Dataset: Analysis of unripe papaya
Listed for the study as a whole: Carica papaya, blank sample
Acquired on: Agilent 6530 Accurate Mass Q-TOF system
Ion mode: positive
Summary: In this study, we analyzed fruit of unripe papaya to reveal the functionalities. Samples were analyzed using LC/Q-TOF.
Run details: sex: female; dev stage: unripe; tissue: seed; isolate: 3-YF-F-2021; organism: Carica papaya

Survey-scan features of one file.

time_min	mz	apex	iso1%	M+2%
2.91	210.058	9.0e3	-	-
2.94	113.024	6.7e3	-	-
2.95	84.037	1.3e4	8	-
2.95	184.117	5.7e3	-	-
2.95	135.029	4.5e3	-	-
2.95	119.039	3.7e3	-	-
2.95	147.026	3.9e3	-	-
2.95	127.019	3.7e3	-	-
2.97	123.043	4.6e3	-	-
3.00	132.101	3.6e5	7	-
3.00	86.096	8.4e4	6	-
3.01	189.121	4.2e3	-	-
3.03	288.199	4.2e3	-	-
3.04	141.957	9.0e3	-	-
3.06	922.010	3.7e4	20	-
3.12	228.159	4.3e4	-	-
3.13	229.158	1.1e4	-	-
3.25	132.101	3.1e5	-	-
3.25	86.096	6.4e4	6	-
3.25	342.138	5.4e3	-	-
3.26	133.104	2.2e4	-	-
3.37	228.157	2.1e4	16	3
3.37	184.058	5.8e3	-	-
3.56	325.066	5.1e3	-	-
3.57	304.136	2.9e4	19	-
3.58	107.049	9.4e3	-	-
3.86	270.131	6.0e3	16	-
3.93	116.069	4.1e3	-	-
4.56	228.157	3.8e3	-	-
4.67	125.985	4.2e3	-	-
4.78	328.136	4.4e3	-	-
4.86	151.034	5.3e3	-	-
4.93	139.038	6.2e3	-	-
4.95	369.065	4.9e3	-	-
4.98	922.010	4.4e4	20	-
5.11	158.963	6.7e3	-	-
5.19	228.157	7.7e3	-	-
5.50	166.084	1.2e5	11	-
5.51	120.079	4.1e4	-	-
5.52	121.082	4.3e3	-	-
6.55	220.115	5.0e3	-	-
7.05	149.951	3.8e3	-	-
7.33	922.010	5.8e4	20	-
7.33	121.051	6.5e3	-	-
7.66	135.090	6.6e3	16	-
7.94	149.951	4.2e3	-	-
7.95	151.034	6.4e3	-	-
8.15	158.964	6.7e3	-	-
8.80	125.985	4.1e3	-	-
8.85	84.959	3.9e3	-	-
9.00	432.023	2.1e4	34	-
9.01	330.098	5.5e4	18	-
9.01	168.046	2.2e5	-	-
9.01	761.114	5.6e3	-	-
9.01	312.087	4.1e3	-	-
9.02	332.097	4.3e3	-	-
9.03	91.054	9.3e3	-	-
9.03	134.059	5.8e3	-	-
9.03	314.102	4.3e3	-	-
9.03	858.096	4.4e3	-	-
9.04	448.000	8.6e3	22	-
9.05	170.043	1.1e4	11	-
9.05	473.049	9.5e3	-	-
9.05	490.063	7.0e3	-	-
9.05	434.021	6.0e3	-	-
9.05	169.049	2.2e4	-	-
9.06	410.053	6.7e3	-	-
9.07	383.008	4.1e3	-	-
9.07	474.051	3.8e3	-	-
9.54	922.010	5.6e4	20	3
9.54	121.051	7.1e3	-	-
9.54	432.027	6.1e3	-	-
9.71	125.985	4.0e3	-	-
10.68	149.951	4.0e3	-	-
10.70	922.010	2.0e4	18	-
10.89	158.963	6.9e3	-	-
10.92	84.959	4.0e3	-	-
11.05	97.968	3.8e3	-	-
11.14	110.008	1.2e4	-	-
11.24	151.034	6.8e3	-	-
11.32	168.049	4.3e3	-	-
11.45	141.957	1.2e4	-	-
11.48	127.023	7.0e3	-	-
12.08	127.071	8.2e3	-	-
12.71	922.010	4.3e4	-	-
12.71	121.051	5.8e3	-	-
13.14	158.963	5.4e3	-	-
13.56	333.134	7.4e3	-	-
13.57	332.131	4.8e4	-	-
13.57	169.042	5.2e3	28	-
13.57	315.105	1.6e4	-	-
13.57	337.086	4.6e3	20	-
13.64	298.094	2.0e4	-	-
13.78	205.095	3.9e4	-	-
13.79	188.069	2.2e4	13	-
13.80	206.098	5.1e3	-	-
14.15	151.034	6.8e3	16	-
14.16	284.073	7.1e3	-	-
14.26	158.963	4.6e3	-	-
14.27	371.214	5.7e3	22	-
